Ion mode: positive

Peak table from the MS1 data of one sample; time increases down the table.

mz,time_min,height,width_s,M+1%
327.069,0.40,5.5e3,2,-
378.121,0.40,5.5e3,2,-
331.210,0.40,5.5e3,2,-
351.070,0.40,5.3e3,2,-
192.160,0.40,5.1e3,2,-
406.148,0.40,5.0e3,2,-
332.889,0.40,4.9e3,3,-
139.086,0.40,4.1e3,2,-
499.994,0.40,4.0e3,1,-
325.049,0.40,3.9e3,2,-
275.936,0.40,9.0e3,6,-
100.020,0.40,8.6e3,2,-
347.029,0.40,8.2e3,2,-
259.958,0.40,4.3e3,5,-
268.050,0.40,4.2e3,3,-
192.032,0.41,2.1e4,2,6
204.380,0.41,2.0e4,1,-
145.049,0.41,1.4e4,2,-
207.986,0.41,4.6e3,10,-
254.011,0.41,6.1e3,3,-
176.122,0.42,1.1e4,4,-
316.997,0.42,6.1e3,8,-
261.948,0.42,5.4e3,7,-
147.114,0.42,4.9e3,7,-
136.931,0.42,3.2e4,9,-
229.155,0.42,8.2e3,3,-
163.969,0.42,5.1e3,7,-
161.980,0.43,1.1e4,8,-
265.023,0.43,7.2e3,4,-
292.200,0.43,6.1e3,4,14
218.983,0.44,1.2e4,8,-
193.931,0.44,1.1e4,9,10
169.036,0.44,5.6e3,5,-
223.965,0.45,5.8e3,9,-
179.990,0.46,5.4e3,9,-
646.046,0.46,8.4e3,6,-
195.968,0.47,2.2e4,9,-
431.046,0.47,4.2e3,5,-
270.952,0.47,4.1e3,6,-
112.005,0.48,4.9e3,7,-
